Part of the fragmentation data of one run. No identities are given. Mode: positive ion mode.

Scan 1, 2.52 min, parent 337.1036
-----
337.108	1.00
331.233	0.06
318.096	0.07
312.922	0.07
303.125	0.09
296.918	0.07
295.860	0.07
294.917	0.17
258.896	0.07
240.077	0.08
233.104	0.06
231.003	0.06
221.054	0.08
207.052	0.06
189.007	0.12
158.059	0.06
119.046	0.07
93.069	0.06
-----

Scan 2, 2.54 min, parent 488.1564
-----
425.199	0.04
368.882	0.08
355.140	0.04
355.112	0.06
337.107	0.07
305.077	0.05
285.132	0.05
241.106	0.14
240.099	1.00
224.109	0.04
213.133	0.06
147.115	0.04
122.062	0.07
119.048	0.06
118.064	0.08
109.029	0.04
105.032	0.20
91.054	0.04
-----

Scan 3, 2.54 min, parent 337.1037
-----
337.102	1.00
335.183	0.09
312.925	0.11
311.041	0.07
294.923	0.09
287.038	0.10
282.098	0.10
261.061	0.06
245.012	0.07
217.117	0.06
207.067	0.06
206.061	0.07
204.001	0.06
203.047	0.12
185.019	0.09
152.041	0.06
143.087	0.06
122.025	0.06
-----

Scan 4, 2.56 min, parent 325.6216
-----
314.115	0.53
305.111	0.36
282.092	1.00
273.090	0.79
264.085	0.29
261.088	0.30
260.102	0.30
257.100	0.36
245.096	0.31
236.088	0.54
225.074	0.31
206.073	0.32
201.079	0.28
195.010	0.26
189.998	0.26
171.988	0.26
97.991	0.28
95.047	0.51
-----

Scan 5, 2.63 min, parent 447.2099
-----
447.210	0.68
445.158	0.03
416.345	0.03
403.123	0.08
402.146	0.03
299.113	0.08
296.114	0.07
179.149	0.03
169.082	0.03
152.105	0.21
145.065	0.03
136.066	0.03
135.062	0.12
134.059	1.00
134.037	0.05
121.062	0.14
105.035	0.03
81.034	0.06
-----

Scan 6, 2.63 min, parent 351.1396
-----
351.144	1.00
334.083	0.08
308.905	0.07
307.060	0.36
290.058	0.07
289.051	0.18
284.063	0.06
265.141	0.23
261.057	0.30
247.128	0.27
243.061	0.09
219.010	0.08
213.091	0.08
189.057	0.23
173.060	0.08
161.011	0.07
160.056	0.09
127.000	0.10
-----

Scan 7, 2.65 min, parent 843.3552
-----
843.358	1.00
694.944	0.04
620.254	0.05
604.237	0.03
603.254	0.10
602.244	0.30
602.167	0.04
585.229	0.03
584.227	0.04
567.217	0.04
397.207	0.03
242.114	0.06
225.110	0.08
224.106	0.50
207.063	0.06
152.104	0.07
145.050	0.06
121.063	0.10
-----

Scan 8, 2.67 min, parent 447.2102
-----
447.214	0.60
398.111	0.10
387.082	0.15
377.675	0.10
367.076	0.11
356.866	0.14
333.877	0.10
297.107	0.13
289.045	0.12
285.123	0.12
230.932	0.10
228.067	0.10
218.049	0.11
193.119	0.10
178.070	0.11
161.127	0.10
136.068	0.11
134.059	1.00
-----

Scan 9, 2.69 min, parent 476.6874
-----
476.688	1.00
446.191	0.06
445.689	0.10
445.190	0.34
444.685	0.63
436.679	0.07
436.176	0.10
430.698	0.04
409.669	0.05
409.165	0.04
402.662	0.05
402.160	0.05
381.160	0.04
349.120	0.03
309.112	0.04
296.115	0.03
287.119	0.04
130.062	0.17
-----

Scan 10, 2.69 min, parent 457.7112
-----
443.720	0.28
434.034	0.22
409.180	0.27
408.678	0.41
408.177	1.00
380.174	0.25
379.677	0.23
373.165	0.31
344.147	0.57
234.122	0.23
226.119	0.23
211.119	0.24
198.124	0.30
170.064	0.26
159.092	0.79
130.067	0.47
129.062	0.26
101.069	0.21
-----

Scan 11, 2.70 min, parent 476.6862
-----
476.687	1.00
470.193	0.03
469.694	0.02
445.689	0.04
445.188	0.10
444.687	0.33
436.687	0.02
436.167	0.03
435.676	0.02
431.188	0.02
430.691	0.02
402.664	0.02
402.158	0.03
380.155	0.01
333.135	0.01
302.127	0.01
147.044	0.02
130.063	0.09
-----

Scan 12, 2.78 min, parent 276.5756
-----
265.083	1.00
263.045	0.15
256.060	0.25
237.021	0.12
234.949	0.19
231.050	0.30
224.030	0.19
222.047	0.49
221.031	0.14
207.065	0.73
203.021	0.29
191.032	0.12
185.014	0.28
179.021	0.30
175.038	0.51
147.043	0.15
143.001	0.34
124.988	0.21
-----

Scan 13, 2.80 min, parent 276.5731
-----
265.080	0.52
263.044	0.14
256.059	0.34
252.961	0.10
234.950	0.25
222.049	0.47
221.031	0.29
213.040	0.09
208.067	0.21
207.063	1.00
203.021	0.21
179.021	0.07
177.002	0.07
176.037	0.08
175.037	0.59
147.046	0.23
143.000	0.11
124.984	0.09
-----

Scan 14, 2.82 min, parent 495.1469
-----
495.150	1.00
478.146	0.12
477.136	0.11
470.800	0.12
410.115	0.32
409.112	0.51
409.053	0.13
406.112	0.12
401.256	0.10
399.090	0.11
347.382	0.14
229.081	0.42
229.049	0.10
207.065	0.26
184.921	0.13
177.055	0.20
143.082	0.11
127.035	0.12
-----

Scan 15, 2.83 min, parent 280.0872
-----
280.087	1.00
271.075	0.12
261.110	0.06
255.047	0.07
254.959	0.06
241.058	0.06
240.104	0.06
237.022	0.10
235.043	0.07
207.049	0.06
199.059	0.10
186.052	0.06
179.086	0.11
162.075	0.11
121.030	0.06
111.043	0.07
88.040	0.14
85.001	0.06
-----

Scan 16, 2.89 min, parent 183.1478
-----
183.145	0.89
176.975	0.14
176.954	0.07
166.949	0.07
159.978	0.05
157.141	0.05
156.137	1.00
156.108	0.09
142.045	0.08
141.960	0.10
137.969	0.07
131.998	0.10
131.958	0.05
115.977	0.07
113.960	0.14
96.994	0.09
-----

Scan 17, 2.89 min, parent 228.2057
-----
214.050	0.31
213.050	0.91
204.756	0.40
197.103	0.43
189.051	0.35
187.032	0.88
186.948	0.46
184.152	0.63
183.145	1.00
183.076	0.36
176.039	0.60
175.038	0.68
173.095	0.30
171.044	0.46
170.960	0.35
163.934	0.32
155.077	0.43
145.062	0.41
-----

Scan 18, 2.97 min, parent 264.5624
-----
263.004	0.21
244.995	0.48
243.069	0.07
229.083	0.30
226.113	0.14
225.114	0.12
224.103	0.53
219.014	0.23
202.989	0.07
191.024	0.14
190.091	0.07
187.037	0.16
177.006	0.31
161.137	0.07
158.993	0.20
116.985	0.10
105.032	1.00
84.954	0.07
-----

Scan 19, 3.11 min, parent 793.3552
-----
793.353	1.00
686.931	0.08
628.320	0.08
565.621	0.10
532.991	0.10
514.923	0.08
398.242	0.08
317.120	0.09
312.187	0.10
311.103	0.09
302.122	0.08
295.184	0.08
283.117	0.12
250.079	0.10
234.115	0.10
207.067	0.12
193.125	0.09
183.148	0.09
-----

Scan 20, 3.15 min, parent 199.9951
-----
199.995	1.00
195.141	0.14
194.985	0.09
193.056	0.11
181.129	0.09
177.978	0.08
176.974	0.56
175.971	0.19
170.037	0.09
168.964	0.06
158.959	0.07
158.078	0.07
158.000	0.18
152.947	0.07
145.101	0.14
145.060	0.12
144.952	0.11
93.019	0.09
-----

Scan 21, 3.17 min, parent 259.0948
-----
259.098	1.00
252.952	0.11
234.945	0.07
229.085	0.07
229.040	0.05
227.069	0.09
217.091	0.04
205.016	0.04
203.057	0.05
203.029	0.05
202.025	0.07
198.931	0.04
189.051	0.15
177.056	0.04
172.085	0.04
143.080	0.05
134.940	0.05
127.058	0.04
-----

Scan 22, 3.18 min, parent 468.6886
-----
468.689	1.00
467.182	0.05
466.126	0.05
461.683	0.02
460.680	0.04
460.173	0.07
455.188	0.02
454.692	0.05
397.657	0.02
395.652	0.02
389.170	0.02
342.136	0.02
304.082	0.07
289.054	0.05
170.059	0.02
159.088	0.03
131.066	0.02
130.064	0.13
-----

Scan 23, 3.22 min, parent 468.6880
-----
468.686	1.00
466.143	0.05
462.178	0.05
461.192	0.06
460.680	0.17
460.172	0.10
455.188	0.04
446.666	0.05
396.136	0.04
349.132	0.05
347.134	0.04
304.085	0.05
289.056	0.05
257.092	0.04
257.038	0.04
240.113	0.04
203.186	0.04
130.066	0.25
-----

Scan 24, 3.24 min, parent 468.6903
-----
468.690	1.00
466.833	0.08
466.136	0.52
451.058	0.06
422.147	0.10
397.124	0.06
396.195	0.06
371.132	0.08
358.106	0.06
228.095	0.06
205.128	0.06
201.164	0.06
170.061	0.07
161.099	0.07
160.130	0.06
159.022	0.07
158.994	0.06
130.064	0.29
-----

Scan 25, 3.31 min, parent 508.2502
-----
508.247	1.00
489.206	0.04
482.212	0.04
451.705	0.04
442.713	0.04
290.054	0.04
289.053	0.08
281.074	0.04
235.118	0.05
215.138	0.03
198.100	0.05
169.074	0.03
167.090	0.05
166.061	0.08
160.091	0.04
159.090	0.09
130.062	0.07
86.095	0.04
-----

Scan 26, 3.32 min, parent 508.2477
-----
508.248	1.00
505.201	0.05
499.745	0.05
499.249	0.05
486.735	0.04
465.107	0.04
324.151	0.05
318.136	0.04
307.130	0.04
293.138	0.04
289.056	0.04
281.058	0.04
267.063	0.05
235.122	0.04
230.091	0.04
166.061	0.04
159.089	0.04
130.065	0.09
-----

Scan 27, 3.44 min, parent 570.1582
-----
570.158	0.16
568.214	0.08
555.143	0.07
553.158	0.12
552.145	0.46
406.092	0.10
405.095	0.09
404.095	1.00
306.066	0.09
275.052	0.20
226.053	0.46
180.049	0.08
177.029	0.31
149.058	0.10
147.043	0.19
132.054	0.08
131.047	0.08
119.047	0.10
-----

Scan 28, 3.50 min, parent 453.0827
-----
414.871	0.03
393.125	0.04
370.884	0.05
364.046	0.03
352.875	0.04
322.999	0.03
293.979	0.03
273.068	0.04
245.078	0.28
207.058	0.03
204.077	0.07
203.069	1.00
197.064	0.05
187.039	0.11
175.031	0.11
163.053	0.03
155.956	0.05
121.104	0.03
-----

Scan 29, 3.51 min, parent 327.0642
-----
327.063	0.73
325.129	0.08
313.077	0.07
303.870	0.08
285.106	0.09
283.125	0.08
283.093	0.06
265.083	1.00
255.058	0.05
250.733	0.09
250.060	0.06
241.041	0.05
239.075	0.06
208.050	0.06
205.086	0.06
193.054	0.07
181.041	0.06
155.085	0.06
-----

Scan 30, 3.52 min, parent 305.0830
-----
287.077	0.14
273.077	0.10
271.949	0.08
263.904	0.09
263.103	0.10
259.093	0.14
255.098	0.07
250.952	0.08
244.100	0.13
244.069	0.08
243.100	1.00
235.052	0.12
201.051	0.15
189.055	0.55
172.080	0.08
133.099	0.09
131.899	0.12
131.048	0.14
-----

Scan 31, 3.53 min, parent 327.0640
-----
327.066	0.77
307.094	0.12
302.943	0.11
297.140	0.09
297.106	0.14
287.027	0.10
285.107	0.21
284.069	0.12
265.084	1.00
261.074	0.09
252.073	0.10
245.029	0.09
244.170	0.09
243.057	0.11
234.069	0.11
232.058	0.10
210.064	0.09
117.068	0.11
-----

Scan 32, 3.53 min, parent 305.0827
-----
287.075	0.25
273.223	0.12
264.021	0.15
260.109	0.14
259.098	0.28
245.073	0.10
243.100	1.00
229.083	0.11
220.023	0.16
217.088	0.10
198.072	0.12
189.055	0.46
187.037	0.19
182.993	0.11
173.057	0.09
147.115	0.13
146.989	0.11
125.086	0.12
-----

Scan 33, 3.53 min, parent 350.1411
-----
320.896	0.16
315.081	0.34
305.080	1.00
302.860	0.14
287.072	0.15
281.064	0.14
269.074	0.14
268.043	0.13
251.040	0.17
243.101	0.51
229.081	0.15
207.058	0.17
200.043	0.15
199.771	0.16
182.069	0.14
177.020	0.21
162.061	0.14
83.054	0.18
-----

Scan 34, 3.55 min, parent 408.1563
-----
408.156	1.00
401.160	0.06
401.115	0.03
399.149	0.09
387.138	0.04
386.650	0.03
386.148	0.06
379.146	0.07
373.143	0.03
335.853	0.03
310.115	0.03
302.094	0.03
301.082	0.03
290.089	0.03
259.111	0.03
250.051	0.03
228.097	0.03
161.055	0.03
-----

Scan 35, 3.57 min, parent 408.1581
-----
408.156	1.00
399.658	0.07
398.892	0.09
386.149	0.14
385.888	0.06
385.651	0.08
376.672	0.12
372.155	0.07
370.891	0.11
361.142	0.12
341.664	0.06
341.155	0.07
339.910	0.07
286.066	0.07
281.026	0.06
272.987	0.07
259.099	0.08
223.118	0.07
-----

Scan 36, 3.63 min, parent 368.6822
-----
368.680	1.00
359.163	0.13
356.662	0.15
347.674	0.24
344.892	0.14
337.655	0.12
335.037	0.13
333.687	0.22
311.111	0.13
288.922	0.14
278.072	0.15
276.008	0.13
241.049	0.13
229.050	0.15
200.102	0.12
155.080	0.13
141.042	0.13
107.048	0.13
-----

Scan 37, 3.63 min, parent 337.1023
-----
337.102	1.00
334.035	0.06
332.936	0.06
331.890	0.09
330.950	0.08
312.954	0.06
310.127	0.08
302.885	0.08
285.034	0.10
265.037	0.09
260.955	0.07
234.073	0.07
220.023	0.07
209.957	0.09
200.154	0.14
175.040	0.07
123.027	0.11
105.069	0.09
-----

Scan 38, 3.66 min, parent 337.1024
-----
337.102	1.00
335.224	0.09
324.102	0.08
322.057	0.09
314.927	0.10
312.923	0.10
294.916	0.12
292.121	0.09
291.008	0.12
284.047	0.08
281.081	0.08
254.883	0.08
251.108	0.09
215.081	0.08
193.087	0.10
177.049	0.14
173.091	0.09
134.040	0.11
-----

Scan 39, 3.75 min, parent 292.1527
-----
290.126	1.00
251.068	0.06
247.096	0.16
247.062	0.04
234.109	0.09
233.103	0.33
233.067	0.04
232.099	0.05
198.078	0.10
189.055	0.22
173.067	0.03
161.070	0.14
159.056	0.04
144.041	0.05
132.045	0.04
131.067	0.06
130.065	0.50
115.034	0.05
-----

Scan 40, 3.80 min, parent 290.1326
-----
288.085	0.79
259.048	0.21
253.896	0.19
249.110	0.21
247.089	0.37
246.084	0.48
245.078	0.64
245.042	0.19
233.107	1.00
230.047	0.35
221.003	0.19
220.939	0.19
200.105	0.25
199.079	0.28
198.072	0.25
130.086	0.20
130.063	0.96
105.034	0.29
-----

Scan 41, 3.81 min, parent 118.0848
-----
118.083	1.00
-----

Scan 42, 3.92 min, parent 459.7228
-----
459.723	1.00
457.824	0.02
452.723	0.02
446.728	0.02
445.732	0.04
410.698	0.02
410.197	0.02
396.205	0.03
383.680	0.02
368.883	0.02
360.674	0.02
353.664	0.03
345.159	0.02
341.145	0.02
318.145	0.02
282.120	0.02
267.117	0.02
243.092	0.02
-----

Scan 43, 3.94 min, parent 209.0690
-----
209.068	1.00
207.066	0.18
200.062	0.12
199.049	0.12
196.047	0.13
195.054	0.12
189.054	0.27
186.071	0.12
184.969	0.16
175.031	0.15
163.003	0.12
157.023	0.15
149.062	0.13
143.997	0.13
133.101	0.13
125.987	0.20
115.999	0.23
108.956	0.12
-----

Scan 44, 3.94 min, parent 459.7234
-----
459.724	1.00
446.728	0.04
446.224	0.06
445.725	0.06
411.689	0.04
387.664	0.02
383.077	0.02
380.678	0.03
376.138	0.03
354.667	0.03
353.664	0.06
339.163	0.02
261.118	0.04
244.096	0.03
243.099	0.11
234.103	0.02
231.123	0.02
185.110	0.02
-----

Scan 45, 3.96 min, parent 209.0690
-----
209.069	1.00
200.065	0.15
197.059	0.17
190.922	0.11
189.053	0.44
188.041	0.11
187.110	0.20
186.957	0.15
186.050	0.11
185.058	0.22
184.972	0.24
175.034	0.46
165.069	0.12
159.042	0.40
134.011	0.12
131.975	0.16
115.997	0.11
97.993	0.14
-----

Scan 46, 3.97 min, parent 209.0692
-----
207.051	0.60
201.059	0.53
195.055	0.70
189.056	0.64
187.080	0.49
185.027	0.45
184.969	1.00
175.049	0.60
174.980	0.49
172.051	0.43
168.965	0.47
161.057	0.45
149.062	0.94
144.987	0.45
131.971	0.72
125.987	0.53
116.000	1.00
97.997	0.83
-----

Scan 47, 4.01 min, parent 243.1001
-----
243.102	1.00
203.077	0.10
201.083	0.08
201.054	0.09
189.053	0.25
185.056	0.07
180.963	0.08
177.037	0.08
175.035	0.13
173.057	0.14
172.087	0.06
161.068	0.08
159.043	0.12
157.062	0.07
134.944	0.09
134.105	0.07
121.096	0.08
119.051	0.12
-----

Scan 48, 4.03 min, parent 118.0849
-----
118.121	0.11
118.086	1.00
118.059	0.08
117.101	0.07
116.993	0.08
-----

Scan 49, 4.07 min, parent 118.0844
-----
118.085	1.00
78.984	0.05
76.926	0.09
-----

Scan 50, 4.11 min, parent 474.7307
-----
474.730	1.00
473.170	0.06
467.761	0.04
467.236	0.05
466.728	0.05
465.714	0.13
460.727	0.10
459.714	0.04
452.201	0.04
394.826	0.04
386.003	0.05
367.676	0.06
316.858	0.04
306.136	0.06
283.117	0.04
257.077	0.07
201.061	0.04
176.046	0.04
-----

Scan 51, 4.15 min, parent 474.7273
-----
474.727	1.00
473.146	0.02
472.246	0.02
466.231	0.02
465.724	0.11
460.730	0.02
460.263	0.03
459.722	0.03
452.734	0.04
451.730	0.02
445.729	0.03
438.667	0.02
427.200	0.02
389.115	0.02
340.198	0.03
281.140	0.02
179.080	0.02
127.035	0.03
-----

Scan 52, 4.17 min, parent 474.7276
-----
474.729	1.00
466.728	0.02
466.232	0.03
466.173	0.02
465.719	0.07
459.728	0.04
452.236	0.02
451.726	0.02
446.225	0.02
428.877	0.02
402.180	0.02
402.110	0.02
388.885	0.02
318.133	0.02
251.110	0.03
236.045	0.02
223.037	0.02
205.116	0.02
-----

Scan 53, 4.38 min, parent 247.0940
-----
247.098	0.52
229.086	0.06
228.236	0.05
214.036	0.04
194.927	0.05
191.032	1.00
184.970	0.02
178.049	0.04
170.071	0.04
137.025	0.07
136.046	0.05
-----

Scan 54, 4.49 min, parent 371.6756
-----
371.673	1.00
354.883	0.17
343.074	0.16
332.904	0.15
327.162	0.18
321.738	0.14
309.142	0.15
295.917	0.14
292.134	0.17
285.972	0.12
276.938	0.14
271.099	0.15
269.103	0.13
257.129	0.14
255.917	0.14
175.121	0.13
145.100	0.13
133.056	0.12
-----

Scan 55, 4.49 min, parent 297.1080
-----
297.108	1.00
285.983	0.05
283.085	0.07
281.014	0.05
277.179	0.06
276.929	0.04
265.039	0.05
264.123	0.05
249.966	0.04
241.078	0.04
235.959	0.06
230.931	0.04
173.054	0.07
173.006	0.04
148.049	0.08
100.046	0.04
-----

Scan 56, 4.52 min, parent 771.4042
-----
771.402	1.00
754.402	0.07
753.390	0.11
640.307	0.04
541.247	0.04
473.234	0.05
472.218	0.15
455.236	0.04
454.228	0.07
441.242	0.04
373.187	0.07
355.160	0.06
343.140	0.04
300.168	0.06
286.136	0.11
272.180	0.09
201.119	0.05
159.091	0.22
-----

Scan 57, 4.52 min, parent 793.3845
-----
793.385	1.00
775.365	0.03
772.414	0.03
765.355	0.03
734.195	0.03
608.319	0.03
607.073	0.03
546.030	0.03
518.127	0.03
516.896	0.03
429.040	0.05
418.810	0.03
405.179	0.03
377.167	0.03
273.073	0.03
233.073	0.02
207.062	0.03
91.053	0.03
-----

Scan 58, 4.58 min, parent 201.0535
-----
201.052	0.27
187.041	0.30
186.988	0.14
186.052	0.13
178.036	1.00
176.975	0.61
174.984	0.14
170.035	0.11
169.031	0.44
162.020	0.11
160.029	0.31
159.071	0.13
158.068	0.19
151.021	0.20
147.118	0.13
143.086	0.12
129.065	0.14
123.020	0.12
-----

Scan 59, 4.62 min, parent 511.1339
-----
509.216	0.25
501.237	0.14
498.995	0.14
497.282	0.14
451.163	0.16
442.118	0.16
441.849	0.14
407.254	0.14
331.161	0.23
314.062	0.14
292.959	0.16
285.069	0.42
278.111	0.14
274.075	0.14
267.060	1.00
265.138	0.15
205.101	0.21
128.981	0.14
-----

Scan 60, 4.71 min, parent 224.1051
-----
224.102	1.00
211.987	0.05
206.199	0.06
205.195	0.11
200.027	0.06
199.982	0.07
188.998	0.06
187.058	0.08
184.963	0.07
181.097	0.06
177.977	0.06
176.990	0.06
159.975	0.10
135.044	0.05
134.945	0.05
123.116	0.13
109.100	0.11
105.032	0.77
-----

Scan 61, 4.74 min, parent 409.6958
-----
409.696	1.00
401.686	0.03
396.158	0.02
370.883	0.03
367.690	0.03
345.164	0.03
339.153	0.03
338.157	0.02
336.305	0.02
316.134	0.02
303.054	0.02
299.916	0.02
272.088	0.02
254.138	0.02
246.072	0.02
229.091	0.02
131.070	0.02
130.062	0.12
-----

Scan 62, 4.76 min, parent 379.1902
-----
379.188	0.32
373.108	0.03
354.934	0.04
348.131	0.04
339.391	0.04
336.869	0.03
309.118	0.04
260.085	0.03
252.045	0.03
211.020	0.03
207.041	0.04
175.039	0.08
160.012	0.05
159.008	1.00
158.883	0.05
140.016	0.04
131.082	0.05
95.012	0.11
-----

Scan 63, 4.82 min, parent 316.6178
-----
305.108	0.05
297.147	0.10
296.096	0.05
294.102	0.23
291.100	0.13
285.104	0.08
283.083	0.05
282.094	1.00
273.084	0.10
251.090	0.06
225.077	0.05
206.076	0.06
205.064	0.05
199.063	0.05
176.037	0.04
175.036	0.10
162.068	0.04
149.059	0.11
-----

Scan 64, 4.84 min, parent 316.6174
-----
305.109	0.05
297.149	0.05
294.102	0.17
291.099	0.13
285.092	0.05
283.092	0.08
282.283	0.03
282.092	1.00
273.092	0.07
269.103	0.05
268.097	0.03
260.100	0.05
246.077	0.05
238.092	0.04
225.080	0.03
223.078	0.06
208.076	0.03
149.058	0.05
-----

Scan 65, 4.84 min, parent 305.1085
-----
291.100	0.18
284.046	0.06
282.092	1.00
281.074	0.06
279.299	0.07
273.087	0.13
266.102	0.11
259.090	0.13
245.990	0.11
245.091	0.07
243.103	0.08
209.081	0.07
183.113	0.08
169.102	0.08
169.050	0.10
159.113	0.10
129.022	0.07
113.963	0.08
-----

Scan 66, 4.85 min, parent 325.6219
-----
319.169	0.33
314.099	0.40
294.093	0.84
292.097	0.31
282.092	1.00
274.078	0.33
273.086	0.40
271.098	0.54
266.080	0.33
264.077	0.31
205.197	0.47
205.042	0.53
172.043	0.33
167.084	0.30
165.057	0.36
111.980	0.33
97.990	0.39
95.001	0.33
-----

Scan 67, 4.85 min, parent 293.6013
-----
282.092	1.00
282.058	0.20
274.086	0.26
259.088	0.31
258.121	0.22
257.063	0.19
243.069	0.17
229.162	0.20
214.127	0.18
201.090	0.21
200.076	0.18
198.026	0.22
192.063	0.21
173.011	0.20
159.031	0.17
148.979	0.18
133.067	0.32
115.053	0.17
-----

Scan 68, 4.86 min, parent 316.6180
-----
305.115	0.06
296.100	0.04
294.101	0.09
291.094	0.10
285.101	0.05
283.101	0.04
282.094	1.00
273.088	0.13
271.048	0.04
268.098	0.07
261.083	0.04
260.095	0.07
229.106	0.05
227.074	0.04
224.093	0.04
207.085	0.08
203.080	0.04
149.059	0.10
-----

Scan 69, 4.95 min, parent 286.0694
-----
286.069	1.00
279.925	0.06
273.062	0.10
272.047	0.06
271.077	0.11
262.943	0.06
258.069	0.09
257.188	0.05
244.932	0.05
243.056	0.08
230.935	0.05
229.084	0.05
225.085	0.06
220.079	0.05
215.055	0.10
212.031	0.05
154.957	0.06
107.042	0.06
-----

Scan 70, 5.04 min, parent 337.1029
-----
337.107	1.00
335.233	0.14
332.933	0.09
326.031	0.08
313.928	0.07
299.898	0.08
294.929	0.07
294.886	0.07
292.956	0.13
285.059	0.08
281.062	0.10
277.057	0.12
266.080	0.07
251.094	0.08
171.077	0.06
167.044	0.07
157.016	0.08
85.066	0.07
-----

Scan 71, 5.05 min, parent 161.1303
-----
161.131	1.00
152.000	0.05
148.063	0.06
133.099	0.10
121.099	0.07
119.075	0.06
103.055	0.05
97.980	0.06
93.068	0.08
91.053	0.12
90.944	0.06
81.070	0.07
-----

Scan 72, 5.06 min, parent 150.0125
-----
150.012	1.00
135.010	0.13
132.930	0.05
131.998	0.17
131.007	0.06
129.064	0.15
128.017	0.10
127.042	0.08
110.009	0.10
91.045	0.08
80.947	0.08
-----

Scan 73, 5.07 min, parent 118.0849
-----
118.084	1.00
103.996	0.07
94.942	0.07
-----

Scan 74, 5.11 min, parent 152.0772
-----
152.075	1.00
150.000	0.62
146.022	0.37
138.066	0.62
138.016	0.37
133.034	0.50
132.041	0.65
129.042	0.62
120.059	0.69
-----

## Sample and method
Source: Citrus sinensis
MS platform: maXis 4G
Preparation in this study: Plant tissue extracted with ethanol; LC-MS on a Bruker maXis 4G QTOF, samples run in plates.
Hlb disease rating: 3
Strain: Parson Brown
Genotype: rootstock: Sour Orange
Material: Budwood
Health: Sick
Dataset: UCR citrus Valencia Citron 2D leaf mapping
